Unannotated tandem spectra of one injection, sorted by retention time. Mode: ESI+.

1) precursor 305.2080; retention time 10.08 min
(96.0861 | 10);
(105.0285 | 8);
(105.0683 | 29);
(106.9434 | 8);
(107.9423 | 9);
(113.0580 | 11);
(119.0823 | 9);
(130.0647 | 15);
(148.0757 | 10);
(148.1163 | 10);
(153.0164 | 8);
(159.0437 | 8);
(165.1416 | 8);
(168.1739 | 8);
(175.0589 | 9);
(177.0048 | 12);
(180.8659 | 8);
(187.8929 | 8);
(200.0836 | 9);
(204.0796 | 15);
(212.2370 | 21);
(213.2417 | 15);
(215.0125 | 10);
(245.2007 | 11);
(247.2386 | 10);
(266.2195 | 8);
(303.1218 | 8);
(305.2075 | 100)

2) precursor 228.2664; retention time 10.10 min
(95.0833 | 32);
(99.0042 | 26);
(100.1102 | 19);
(100.9297 | 22);
(113.1339 | 20);
(113.9616 | 25);
(114.0899 | 25);
(115.0505 | 22);
(117.0179 | 20);
(118.0645 | 33);
(118.9417 | 15);
(126.9676 | 32);
(128.9442 | 16);
(130.0641 | 23);
(131.9738 | 15);
(132.9116 | 24);
(139.9736 | 22);
(140.9984 | 17);
(144.0772 | 18);
(146.9752 | 16);
(155.0831 | 15);
(156.9578 | 22);
(167.0600 | 19);
(185.0081 | 18);
(193.0076 | 15);
(194.9731 | 18);
(209.0097 | 15);
(228.2678 | 100)

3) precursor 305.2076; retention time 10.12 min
(95.0820 | 7);
(96.0484 | 4);
(96.9360 | 5);
(105.0306 | 8);
(105.0681 | 67);
(106.0722 | 7);
(108.0846 | 5);
(109.9679 | 4);
(113.0565 | 5);
(119.0842 | 11);
(120.0886 | 4);
(130.0725 | 4);
(131.0845 | 7);
(133.1007 | 5);
(145.0991 | 7);
(178.1696 | 4);
(196.1774 | 4);
(212.2368 | 56);
(212.8463 | 5);
(213.2405 | 15);
(214.2423 | 4);
(222.1176 | 5);
(228.1358 | 4);
(248.2067 | 8);
(266.2215 | 8);
(267.0176 | 4);
(302.0796 | 5);
(305.2082 | 100)

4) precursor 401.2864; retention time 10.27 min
(296.2943 | 100);
(297.2973 | 18);
(298.2992 | 3);
(397.2969 | 4);
(401.2872 | 92)

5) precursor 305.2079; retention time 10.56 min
(95.0212 | 18);
(101.9496 | 20);
(105.0686 | 21);
(107.0851 | 27);
(108.0513 | 17);
(109.1025 | 27);
(113.0581 | 32);
(116.0599 | 26);
(120.9687 | 18);
(122.1013 | 16);
(127.0493 | 17);
(130.0663 | 26);
(133.0999 | 20);
(135.0007 | 17);
(140.0673 | 27);
(141.0802 | 17);
(142.9700 | 23);
(151.0937 | 19);
(166.9456 | 17);
(168.8694 | 17);
(169.8974 | 18);
(193.0676 | 40);
(207.9811 | 19);
(218.0802 | 21);
(225.1790 | 19);
(272.8813 | 23);
(283.7393 | 30);
(305.2091 | 100)

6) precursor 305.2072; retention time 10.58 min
(95.0845 | 9);
(105.0679 | 20);
(109.0997 | 18);
(113.8660 | 10);
(126.9794 | 8);
(140.1071 | 7);
(141.0039 | 8);
(152.9460 | 8);
(154.9909 | 8);
(155.0798 | 9);
(156.0361 | 10);
(157.0158 | 7);
(162.9064 | 10);
(166.9923 | 9);
(169.1071 | 8);
(193.0797 | 8);
(196.9716 | 9);
(206.1995 | 8);
(212.1721 | 10);
(212.2009 | 12);
(213.0452 | 7);
(220.1289 | 9);
(221.8095 | 8);
(266.1121 | 8);
(266.2127 | 9);
(269.1434 | 8);
(272.8687 | 8);
(305.2086 | 100)

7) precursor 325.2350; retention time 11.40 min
(95.0838 | 49);
(107.9640 | 51);
(109.0993 | 24);
(124.1104 | 13);
(127.9915 | 14);
(128.1046 | 21);
(129.9873 | 14);
(157.0652 | 15);
(157.0846 | 14);
(158.0114 | 18);
(165.1660 | 26);
(178.1161 | 14);
(186.2243 | 20);
(217.1300 | 22);
(221.0466 | 14);
(221.1383 | 13);
(223.0528 | 16);
(243.0474 | 16);
(261.9012 | 14);
(264.2314 | 16);
(279.0032 | 14);
(280.2652 | 19);
(282.2713 | 20);
(283.0678 | 14);
(286.2443 | 22);
(289.2621 | 19);
(294.3084 | 16);
(325.2381 | 100)

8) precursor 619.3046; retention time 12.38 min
(119.0841 | 22);
(120.0872 | 5);
(121.0898 | 1);
(129.0541 | 1);
(133.0631 | 1);
(199.0790 | 1);
(304.2616 | 2);
(305.2647 | 1);
(311.1692 | 2);
(312.1711 | 1);
(337.3074 | 6);
(338.3118 | 1);
(437.1920 | 1);
(485.2352 | 1);
(580.3181 | 1);
(598.3251 | 1);
(601.2947 | 8);
(602.2960 | 2);
(603.2994 | 2);
(619.3059 | 100)

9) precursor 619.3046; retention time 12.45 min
(106.9965 | 1);
(111.0419 | 1);
(119.0840 | 23);
(120.0879 | 6);
(129.9863 | 1);
(130.0568 | 2);
(133.0855 | 2);
(135.0019 | 1);
(173.0614 | 1);
(176.0821 | 1);
(225.0933 | 1);
(226.9544 | 1);
(243.1064 | 2);
(287.1946 | 1);
(304.2584 | 3);
(305.2668 | 1);
(309.2768 | 1);
(311.1683 | 1);
(312.1653 | 1);
(316.1738 | 1);
(330.1794 | 1);
(337.3051 | 4);
(553.2488 | 1);
(598.3231 | 2);
(601.2971 | 7);
(602.3000 | 3);
(603.2982 | 2);
(619.3059 | 100)

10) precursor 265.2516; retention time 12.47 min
(95.0484 | 96);
(95.0839 | 61);
(97.0633 | 47);
(105.0771 | 56);
(106.9910 | 51);
(115.0556 | 65);
(125.0211 | 51);
(128.9583 | 59);
(129.9981 | 49);
(133.0651 | 53);
(135.1164 | 48);
(137.0958 | 51);
(139.0345 | 56);
(142.9664 | 52);
(155.9860 | 72);
(157.0843 | 100);
(157.9760 | 79);
(158.0720 | 47);
(169.0798 | 47);
(187.1072 | 100);
(188.1167 | 84);
(191.1766 | 64);
(197.1148 | 77);
(211.1333 | 55);
(225.1449 | 63);
(230.1891 | 95);
(262.0160 | 47);
(263.2468 | 48)

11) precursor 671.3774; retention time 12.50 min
(98.0698 | 4);
(112.0853 | 28);
(119.0839 | 19);
(133.0636 | 4);
(141.1124 | 100);
(142.1145 | 5);
(263.1297 | 4);
(531.2736 | 10);
(532.2745 | 5)

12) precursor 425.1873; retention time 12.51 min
(100.0725 | 35);
(101.0576 | 34);
(107.9635 | 26);
(127.1119 | 23);
(129.9862 | 30);
(140.0665 | 46);
(145.0616 | 24);
(149.9336 | 28);
(150.0001 | 23);
(151.0163 | 22);
(158.9643 | 34);
(169.9861 | 23);
(184.9866 | 22);
(186.2183 | 21);
(191.0283 | 30);
(196.0155 | 28);
(203.1394 | 23);
(214.9598 | 26);
(218.0739 | 22);
(224.0137 | 22);
(311.2939 | 100);
(313.3038 | 38);
(353.2613 | 31);
(359.2350 | 26);
(359.2587 | 25);
(363.3016 | 28);
(374.6861 | 30);
(421.2553 | 22)

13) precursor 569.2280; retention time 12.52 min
(107.9657 | 6);
(113.1287 | 5);
(133.0835 | 12);
(157.0837 | 4);
(158.9630 | 7);
(177.1113 | 8);
(184.8899 | 6);
(185.1579 | 4);
(211.1331 | 4);
(213.1461 | 5);
(220.1564 | 5);
(226.9507 | 36);
(265.9555 | 4);
(271.1542 | 4);
(285.0994 | 6);
(286.0978 | 4);
(291.2353 | 4);
(301.2097 | 9);
(313.2745 | 8);
(363.9296 | 5);
(371.2268 | 14);
(465.1744 | 4);
(477.1802 | 8);
(477.2693 | 4);
(552.1226 | 5);
(566.5593 | 4);
(567.1643 | 4);
(569.2275 | 100)

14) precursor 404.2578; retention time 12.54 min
(133.0828 | 5);
(311.2938 | 100);
(312.2977 | 42);
(313.3014 | 5);
(400.3788 | 20);
(401.3816 | 10)

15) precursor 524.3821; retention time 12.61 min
(95.0836 | 10);
(109.0990 | 9);
(133.0849 | 6);
(137.1307 | 6);
(177.1123 | 6);
(239.2352 | 51);
(240.1294 | 12);
(240.2370 | 8);
(241.0226 | 9);
(241.1292 | 8);
(313.2726 | 48);
(314.2748 | 12);
(331.2822 | 6);
(357.7480 | 9);
(358.2437 | 10);
(359.2445 | 100);
(359.7467 | 32);
(360.2414 | 39);
(360.7422 | 18);
(361.2410 | 5);
(387.2002 | 6);
(403.2117 | 5);
(405.2133 | 13);
(407.2114 | 10);
(461.2396 | 12);
(479.2510 | 20);
(480.2527 | 6);
(481.2477 | 10)

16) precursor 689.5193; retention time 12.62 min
(239.2369 | 9);
(313.2728 | 9);
(331.2829 | 3);
(353.2657 | 68);
(354.2693 | 100);
(355.2722 | 63);
(356.2745 | 9);
(358.2451 | 4);
(359.2443 | 29);
(359.7465 | 12);
(360.2426 | 12);
(360.7436 | 5);
(479.2507 | 3);
(524.3827 | 8);
(524.8836 | 5);
(525.3834 | 5);
(525.8817 | 3)

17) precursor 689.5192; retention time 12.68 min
(119.0838 | 11);
(144.0773 | 15);
(149.0581 | 15);
(158.9627 | 15);
(197.9770 | 13);
(218.9166 | 12);
(223.0626 | 14);
(226.9515 | 100);
(250.1448 | 10);
(295.1172 | 53);
(299.0606 | 9);
(353.2664 | 41);
(353.3105 | 9);
(354.2689 | 51);
(355.0725 | 13);
(355.1900 | 14);
(355.2710 | 18);
(360.1656 | 10);
(407.2472 | 24);
(449.0981 | 17);
(523.3118 | 10);
(541.3154 | 16);
(542.3141 | 11);
(619.5220 | 12);
(620.5350 | 9);
(659.3938 | 9);
(685.4411 | 14);
(687.1943 | 9)

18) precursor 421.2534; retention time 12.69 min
(101.0646 | 13);
(106.9501 | 11);
(127.9887 | 14);
(129.9854 | 21);
(135.9651 | 14);
(140.9639 | 12);
(141.1091 | 13);
(149.0231 | 77);
(150.0263 | 17);
(150.1325 | 17);
(174.9913 | 11);
(184.9477 | 12);
(186.9053 | 12);
(186.9474 | 13);
(194.2021 | 11);
(216.9238 | 11);
(226.9521 | 21);
(256.1703 | 12);
(258.1849 | 52);
(301.2128 | 14);
(311.8653 | 12);
(353.2636 | 100);
(353.3055 | 11);
(354.2678 | 14);
(357.1436 | 15);
(359.1537 | 11);
(359.2212 | 11);
(415.2681 | 12)

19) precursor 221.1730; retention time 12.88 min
(95.0478 | 41);
(95.0848 | 37);
(96.9365 | 86);
(97.9413 | 49);
(102.9454 | 42);
(103.0936 | 23);
(105.0684 | 42);
(107.0830 | 26);
(109.9721 | 22);
(114.9389 | 28);
(114.9572 | 20);
(119.0837 | 23);
(121.1023 | 33);
(124.1103 | 21);
(128.1059 | 21);
(131.9482 | 39);
(135.9691 | 26);
(137.9640 | 100);
(138.9606 | 22);
(142.1161 | 20);
(146.0951 | 19);
(151.0326 | 26);
(155.9352 | 20);
(156.0655 | 32);
(160.9919 | 28);
(169.9444 | 49);
(207.0333 | 22);
(212.8788 | 28)

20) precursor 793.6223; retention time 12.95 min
(129.9859 | 16);
(132.9853 | 27);
(151.0976 | 14);
(153.1074 | 14);
(158.9648 | 27);
(159.9708 | 20);
(185.0756 | 18);
(197.9751 | 16);
(205.1041 | 17);
(216.9166 | 17);
(226.9516 | 100);
(242.9244 | 25);
(250.1735 | 24);
(283.2620 | 33);
(298.8591 | 14);
(311.1606 | 14);
(313.2118 | 27);
(320.8633 | 45);
(353.2664 | 16);
(369.2144 | 26);
(431.2267 | 16);
(441.2779 | 14);
(441.3066 | 15);
(447.9071 | 17);
(495.2286 | 13);
(524.8284 | 20);
(552.7513 | 13);
(584.8772 | 16)

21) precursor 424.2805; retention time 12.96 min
(97.0981 | 62);
(107.9651 | 48);
(109.1005 | 41);
(112.0835 | 46);
(145.0459 | 42);
(158.9491 | 42);
(158.9635 | 44);
(177.0128 | 51);
(177.1152 | 53);
(184.8872 | 78);
(184.9536 | 52);
(185.8839 | 38);
(195.1218 | 39);
(196.1259 | 41);
(204.9168 | 42);
(208.9124 | 42);
(218.0755 | 96);
(226.9470 | 100);
(239.1454 | 89);
(240.8519 | 48);
(244.8510 | 39);
(272.1707 | 40);
(301.2050 | 58);
(352.8600 | 38);
(359.8278 | 49);
(405.3264 | 40);
(409.1329 | 39);
(422.4612 | 49)

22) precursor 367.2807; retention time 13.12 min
(95.0841 | 24);
(96.0882 | 25);
(107.9661 | 26);
(111.1158 | 22);
(115.9608 | 22);
(127.1093 | 22);
(129.9855 | 36);
(155.0830 | 29);
(158.9642 | 36);
(160.9730 | 21);
(165.9106 | 22);
(184.0336 | 20);
(184.8896 | 96);
(189.1675 | 24);
(198.0338 | 22);
(198.9963 | 21);
(230.0350 | 21);
(251.1247 | 24);
(255.0834 | 24);
(263.8436 | 24);
(268.2324 | 20);
(273.2920 | 21);
(285.0124 | 25);
(355.0620 | 23);
(364.2020 | 30);
(364.2465 | 23);
(365.1251 | 21);
(367.2810 | 100)

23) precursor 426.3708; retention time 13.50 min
(96.0448 | 6);
(99.0403 | 7);
(99.0782 | 7);
(124.0792 | 9);
(129.0515 | 8);
(133.0836 | 8);
(135.1629 | 7);
(150.9965 | 9);
(153.0957 | 9);
(157.0886 | 7);
(158.9633 | 42);
(161.0161 | 9);
(184.8866 | 7);
(197.1317 | 7);
(201.1648 | 7);
(218.0766 | 7);
(226.9510 | 25);
(239.1469 | 8);
(283.1723 | 7);
(301.2905 | 7);
(311.2901 | 11);
(339.3220 | 28);
(340.3258 | 14);
(341.2225 | 8);
(341.3311 | 6);
(346.2914 | 7);
(373.1124 | 7);
(426.3748 | 100)

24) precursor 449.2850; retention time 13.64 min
(95.0287 | 4);
(103.0381 | 5);
(120.1022 | 5);
(124.0797 | 5);
(138.1139 | 3);
(150.0251 | 4);
(156.1163 | 4);
(157.9634 | 3);
(174.0487 | 3);
(183.9752 | 4);
(184.9517 | 4);
(195.1540 | 3);
(200.2008 | 3);
(217.1579 | 5);
(224.1667 | 3);
(279.1529 | 3);
(313.2923 | 3);
(330.2384 | 4);
(357.0747 | 4);
(361.2434 | 3);
(381.2966 | 100);
(382.3007 | 14);
(403.2700 | 4);
(429.2737 | 3);
(445.3447 | 6);
(445.3875 | 4);
(446.3591 | 3);
(447.3304 | 3)

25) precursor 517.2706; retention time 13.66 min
(116.0722 | 13);
(122.9526 | 15);
(133.0641 | 14);
(133.0829 | 15);
(147.0826 | 13);
(150.9881 | 16);
(157.0821 | 26);
(158.9646 | 44);
(169.1012 | 13);
(202.1169 | 11);
(211.9715 | 40);
(229.9810 | 19);
(233.0323 | 15);
(251.0833 | 11);
(255.1207 | 12);
(255.2353 | 11);
(256.2448 | 12);
(314.1681 | 13);
(318.2408 | 15);
(363.2823 | 14);
(370.1279 | 14);
(371.2275 | 12);
(381.2985 | 100);
(382.3024 | 22);
(383.2799 | 11);
(513.3566 | 16);
(513.3862 | 19);
(517.2678 | 12)

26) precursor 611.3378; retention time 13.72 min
(97.1005 | 15);
(111.0421 | 20);
(119.0836 | 100);
(133.0862 | 16);
(135.0788 | 18);
(183.1743 | 36);
(184.8859 | 12);
(226.9525 | 11);
(249.1583 | 12);
(253.0412 | 10);
(259.1688 | 9);
(277.9510 | 11);
(283.2623 | 22);
(311.2994 | 11);
(329.2339 | 27);
(341.3089 | 12);
(381.3010 | 9);
(415.2498 | 11);
(429.2282 | 12);
(450.3508 | 10);
(463.3083 | 15);
(488.1732 | 9);
(514.3693 | 23);
(544.2084 | 12);
(579.5404 | 21);
(608.4949 | 9);
(609.3416 | 41);
(609.3913 | 11)

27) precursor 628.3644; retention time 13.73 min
(119.0834 | 100);
(120.0881 | 8);
(120.9845 | 8);
(129.0547 | 5);
(129.9863 | 7);
(133.0858 | 14);
(134.0886 | 5);
(141.1109 | 5);
(158.9645 | 8);
(185.8916 | 6);
(226.9488 | 9);
(243.1047 | 9);
(267.1072 | 6);
(269.1720 | 5);
(270.1822 | 5);
(293.1516 | 7);
(309.1924 | 5);
(329.1560 | 5);
(381.2966 | 10);
(407.3669 | 5);
(415.2583 | 6);
(579.3130 | 9);
(583.2230 | 6);
(613.3553 | 5);
(623.4468 | 6);
(625.3015 | 18);
(625.5295 | 5);
(626.3030 | 5)

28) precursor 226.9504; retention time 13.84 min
(95.0831 | 26);
(96.9351 | 54);
(98.9449 | 25);
(109.9670 | 52);
(112.9394 | 38);
(113.9400 | 57);
(114.9457 | 68);
(115.9564 | 20);
(116.9454 | 39);
(118.0630 | 44);
(119.0473 | 22);
(121.0601 | 26);
(124.9417 | 54);
(126.9652 | 39);
(128.1274 | 37);
(130.0653 | 56);
(135.9684 | 25);
(137.9622 | 73);
(138.9711 | 55);
(141.9347 | 68);
(142.9547 | 20);
(144.0814 | 28);
(153.9839 | 27);
(155.9739 | 24);
(158.9652 | 27);
(159.9457 | 100);
(192.0642 | 22);
(224.1208 | 24)

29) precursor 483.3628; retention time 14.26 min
(109.0996 | 20);
(112.0882 | 23);
(129.9860 | 72);
(133.0840 | 100);
(140.0639 | 21);
(141.1113 | 41);
(142.1133 | 21);
(158.9664 | 35);
(175.9535 | 19);
(184.8930 | 22);
(197.0809 | 19);
(197.9755 | 19);
(216.9174 | 25);
(221.9669 | 20);
(223.0825 | 19);
(265.9594 | 19);
(281.0518 | 38);
(281.9338 | 20);
(283.1754 | 62);
(300.0749 | 20);
(394.2783 | 20);
(413.2654 | 39);
(417.3779 | 21);
(441.3045 | 24);
(480.4123 | 22);
(481.3795 | 20);
(481.5267 | 22);
(483.3650 | 96)

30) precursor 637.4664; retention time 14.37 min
(113.1311 | 6);
(117.0907 | 5);
(133.0850 | 36);
(144.0757 | 9);
(155.0982 | 8);
(158.9634 | 18);
(166.0898 | 15);
(177.1121 | 20);
(188.1036 | 14);
(199.1235 | 7);
(210.1162 | 6);
(221.1389 | 13);
(226.9512 | 100);
(253.2863 | 5);
(265.1631 | 7);
(283.2627 | 23);
(284.2678 | 5);
(294.9391 | 5);
(311.2956 | 18);
(336.2584 | 7);
(362.9260 | 36);
(430.9142 | 20);
(493.4219 | 6);
(498.9005 | 6);
(628.9565 | 17);
(629.4553 | 9);
(631.4354 | 5);
(637.4689 | 32)

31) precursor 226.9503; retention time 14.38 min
(96.9367 | 100);
(98.9405 | 22);
(99.0068 | 58);
(105.0417 | 29);
(106.0634 | 17);
(109.9660 | 38);
(112.9299 | 21);
(114.0888 | 54);
(114.9420 | 24);
(117.0569 | 42);
(117.9750 | 20);
(119.0683 | 36);
(126.9648 | 54);
(127.9760 | 25);
(130.0586 | 20);
(131.0740 | 19);
(131.9512 | 18);
(133.1039 | 18);
(137.9622 | 30);
(138.9635 | 24);
(141.1104 | 19);
(145.0886 | 19);
(158.9653 | 28);
(159.9491 | 17);
(175.1472 | 18);
(178.0311 | 22);
(184.8903 | 35);
(211.0596 | 26)

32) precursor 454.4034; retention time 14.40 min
(184.2072 | 4);
(312.3617 | 7);
(452.5188 | 100);
(454.4034 | 33)

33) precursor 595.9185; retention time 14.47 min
(95.0839 | 7);
(106.9489 | 7);
(118.0889 | 7);
(129.9854 | 14);
(133.0844 | 15);
(141.1136 | 7);
(142.9382 | 28);
(158.9633 | 43);
(177.1105 | 6);
(184.8897 | 16);
(197.9737 | 9);
(226.9506 | 100);
(242.9282 | 6);
(243.9435 | 9);
(252.8768 | 46);
(254.8804 | 7);
(255.0594 | 9);
(255.9341 | 6);
(265.9636 | 14);
(310.3120 | 18);
(320.8627 | 36);
(327.1789 | 7);
(327.3407 | 7);
(362.9277 | 22);
(388.8527 | 14);
(430.9160 | 6);
(456.8306 | 9);
(554.3727 | 11)

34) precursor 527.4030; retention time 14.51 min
(133.0841 | 100);
(141.1125 | 38);
(158.9651 | 17);
(166.0907 | 33);
(177.1126 | 67);
(194.9798 | 16);
(205.1061 | 17);
(210.1182 | 13);
(221.1377 | 27);
(226.9519 | 57);
(243.1515 | 13);
(252.8755 | 18);
(254.1443 | 14);
(258.9011 | 13);
(276.1551 | 13);
(320.8664 | 19);
(327.2040 | 70);
(328.2024 | 13);
(384.2358 | 22);
(388.8542 | 13);
(409.3291 | 22);
(518.8874 | 66);
(519.3878 | 30);
(521.3703 | 40);
(523.5992 | 32);
(525.2905 | 16);
(525.3716 | 17);
(527.4052 | 25)

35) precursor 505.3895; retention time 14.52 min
(117.0881 | 15);
(127.1466 | 23);
(133.0845 | 100);
(144.0766 | 38);
(155.0982 | 13);
(166.0886 | 13);
(168.1113 | 15);
(177.1125 | 82);
(188.1029 | 41);
(210.1157 | 24);
(221.1389 | 21);
(226.9505 | 19);
(252.8766 | 23);
(265.1660 | 15);
(314.2462 | 15);
(362.7197 | 15);
(373.2092 | 25);
(373.7130 | 20);
(469.3788 | 38);
(496.8768 | 80);
(497.3793 | 36);
(499.3517 | 65);
(499.8521 | 27);
(500.3555 | 22);
(501.3775 | 28);
(502.3810 | 18);
(503.3310 | 16);
(505.3888 | 14)

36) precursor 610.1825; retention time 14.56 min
(129.9869 | 4);
(147.0642 | 16);
(149.0440 | 14);
(158.9668 | 4);
(221.0841 | 36);
(222.0842 | 4);
(226.9514 | 10);
(239.0946 | 18);
(265.9611 | 5);
(266.9991 | 19);
(281.0514 | 22);
(282.0530 | 9);
(283.0444 | 4);
(285.0095 | 13);
(299.0631 | 16);
(300.0595 | 5);
(355.0695 | 100);
(356.0705 | 31);
(357.0677 | 24);
(358.0649 | 3);
(371.1000 | 4);
(400.9848 | 14);
(401.9858 | 6);
(415.0349 | 9);
(418.9972 | 5);
(489.0552 | 6);
(577.1251 | 4);
(610.1846 | 11)

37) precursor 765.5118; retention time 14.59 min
(98.0694 | 5);
(112.0851 | 30);
(119.0840 | 41);
(120.0878 | 4);
(141.1124 | 100);
(142.1147 | 6);
(226.9506 | 6);
(623.3934 | 4);
(625.4090 | 13);
(626.4131 | 6);
(666.4358 | 12);
(667.4390 | 6)

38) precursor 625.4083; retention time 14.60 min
(111.0432 | 3);
(119.0840 | 100);
(120.0888 | 7);
(129.9876 | 4);
(133.0637 | 3);
(158.9637 | 5);
(216.9200 | 5);
(226.9516 | 17);
(265.9627 | 6);
(625.4139 | 3)

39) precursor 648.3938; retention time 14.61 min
(98.9818 | 3);
(106.9469 | 2);
(111.0410 | 2);
(119.0842 | 49);
(120.0874 | 23);
(121.0920 | 7);
(129.9865 | 5);
(130.0563 | 2);
(133.0639 | 2);
(133.0846 | 5);
(135.0811 | 5);
(142.9381 | 2);
(158.9640 | 12);
(164.9195 | 7);
(197.9749 | 3);
(226.9505 | 26);
(232.9088 | 4);
(242.9256 | 8);
(265.9647 | 3);
(295.2643 | 2);
(297.2752 | 2);
(362.9240 | 5);
(377.0128 | 2);
(378.9012 | 2);
(447.9032 | 3);
(492.3376 | 2);
(627.4156 | 6);
(648.3946 | 100)

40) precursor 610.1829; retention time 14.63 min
(129.9863 | 8);
(147.0633 | 14);
(148.0644 | 5);
(149.0445 | 14);
(150.0456 | 3);
(158.9641 | 5);
(207.0325 | 4);
(221.0840 | 26);
(222.0836 | 7);
(226.9515 | 10);
(239.0942 | 14);
(240.0939 | 5);
(265.9639 | 12);
(266.9983 | 13);
(281.0518 | 24);
(282.0539 | 4);
(285.0095 | 11);
(299.0614 | 11);
(355.0696 | 100);
(356.0708 | 28);
(357.0676 | 16);
(358.0695 | 4);
(371.1037 | 4);
(400.9857 | 11);
(401.9810 | 4);
(415.0364 | 8);
(416.0328 | 3);
(610.1813 | 5)

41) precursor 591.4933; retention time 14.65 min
(98.0685 | 7);
(112.0846 | 40);
(124.0758 | 6);
(129.9867 | 8);
(141.1122 | 72);
(142.9373 | 6);
(158.9633 | 9);
(159.9676 | 6);
(172.1065 | 6);
(184.8886 | 8);
(197.9756 | 11);
(218.9219 | 11);
(226.9520 | 21);
(243.9434 | 6);
(250.1826 | 15);
(252.8756 | 39);
(256.2334 | 7);
(265.9620 | 7);
(283.2666 | 8);
(314.2729 | 7);
(317.8998 | 8);
(320.8628 | 13);
(552.5013 | 7);
(588.4354 | 6);
(588.5294 | 7);
(588.5612 | 9);
(589.4264 | 26);
(591.4951 | 100)

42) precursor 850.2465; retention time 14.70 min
(147.0647 | 7);
(149.0442 | 8);
(221.0830 | 6);
(223.0630 | 33);
(224.0647 | 7);
(225.0428 | 7);
(226.9516 | 9);
(266.9995 | 15);
(281.0512 | 32);
(282.0521 | 9);
(285.0099 | 14);
(297.0820 | 16);
(299.0620 | 19);
(300.0608 | 6);
(341.0187 | 25);
(342.0174 | 9);
(355.0699 | 100);
(356.0701 | 39);
(357.0680 | 21);
(359.0274 | 17);
(371.1007 | 65);
(372.1023 | 22);
(373.0987 | 13);
(429.0880 | 29);
(430.0901 | 12);
(431.0840 | 6);
(445.1197 | 26);
(446.1213 | 7)

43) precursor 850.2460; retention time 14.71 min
(147.0647 | 9);
(149.0437 | 8);
(221.0840 | 6);
(223.0632 | 34);
(224.0644 | 5);
(226.9507 | 7);
(266.9986 | 15);
(281.0506 | 27);
(282.0508 | 10);
(285.0102 | 10);
(297.0823 | 14);
(299.0625 | 22);
(300.0625 | 6);
(341.0179 | 22);
(342.0187 | 6);
(355.0696 | 100);
(356.0706 | 34);
(357.0676 | 22);
(359.0284 | 15);
(371.1012 | 63);
(372.1023 | 22);
(373.0982 | 12);
(429.0886 | 27);
(430.0885 | 11);
(431.0871 | 7);
(445.1200 | 21);
(446.1188 | 10);
(447.1165 | 5)

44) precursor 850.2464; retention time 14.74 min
(147.0648 | 5);
(149.0436 | 9);
(221.0843 | 5);
(223.0630 | 29);
(225.0435 | 5);
(226.9519 | 5);
(266.9987 | 14);
(281.0508 | 25);
(282.0513 | 6);
(285.0091 | 11);
(297.0824 | 14);
(299.0614 | 18);
(341.0179 | 21);
(342.0165 | 6);
(355.0696 | 100);
(356.0706 | 33);
(357.0675 | 19);
(359.0286 | 13);
(360.0291 | 6);
(371.1007 | 67);
(372.1010 | 20);
(373.0982 | 14);
(429.0883 | 22);
(430.0888 | 11);
(431.0854 | 6);
(445.1198 | 23);
(446.1204 | 9);
(447.1180 | 6)

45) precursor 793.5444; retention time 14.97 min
(98.0699 | 5);
(111.0416 | 3);
(112.0852 | 31);
(119.0846 | 37);
(120.0868 | 3);
(133.0628 | 10);
(141.1122 | 100);
(142.1157 | 5);
(158.9642 | 5);
(226.9514 | 13);
(239.2368 | 7);
(385.2913 | 4);
(517.3538 | 7);
(560.3928 | 6);
(651.4243 | 13);
(652.4283 | 4);
(665.4421 | 4);
(694.4669 | 19);
(695.4705 | 6)

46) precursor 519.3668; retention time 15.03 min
(95.0840 | 11);
(97.0987 | 20);
(105.0683 | 38);
(107.0827 | 14);
(107.9654 | 48);
(109.0987 | 11);
(111.0409 | 29);
(119.0834 | 13);
(123.1157 | 12);
(129.0566 | 12);
(135.0779 | 60);
(136.0853 | 11);
(137.1302 | 9);
(145.9586 | 8);
(158.9646 | 45);
(184.8908 | 10);
(226.9517 | 100);
(227.9505 | 8);
(239.2376 | 41);
(243.9440 | 33);
(249.1549 | 8);
(266.2463 | 9);
(268.3046 | 8);
(318.1591 | 25);
(385.2972 | 16);
(515.3127 | 8);
(515.4478 | 11);
(517.3707 | 50)

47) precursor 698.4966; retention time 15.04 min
(95.0836 | 4);
(109.0993 | 4);
(111.0419 | 8);
(119.0842 | 58);
(120.0872 | 4);
(129.0533 | 7);
(129.9866 | 4);
(133.0638 | 4);
(135.0789 | 12);
(158.9646 | 25);
(226.9510 | 100);
(227.1995 | 4);
(239.2366 | 29);
(240.2392 | 5);
(294.9383 | 5);
(362.9255 | 17);
(385.2935 | 21);
(386.2960 | 4);
(430.9144 | 17);
(519.3677 | 10);
(653.4383 | 7);
(694.3992 | 3);
(694.5637 | 4);
(698.4947 | 5)

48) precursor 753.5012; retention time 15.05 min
(101.0694 | 100);
(129.9861 | 8);
(157.0823 | 3);
(158.9635 | 9);
(226.9513 | 22);
(242.9274 | 4);
(265.9637 | 7);
(281.0504 | 4);
(299.0656 | 5);
(362.9255 | 7);
(430.9146 | 4);
(566.8932 | 3);
(619.5253 | 16);
(620.5305 | 7);
(709.3763 | 4);
(751.5231 | 3)

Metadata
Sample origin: Photorhabdus
Mass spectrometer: impact
Study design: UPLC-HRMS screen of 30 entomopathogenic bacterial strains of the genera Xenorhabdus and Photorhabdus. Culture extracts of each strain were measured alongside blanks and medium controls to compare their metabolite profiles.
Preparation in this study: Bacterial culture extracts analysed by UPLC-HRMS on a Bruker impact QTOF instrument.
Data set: Xenorhabdus Photorhabdus GoetheUni
MassIVE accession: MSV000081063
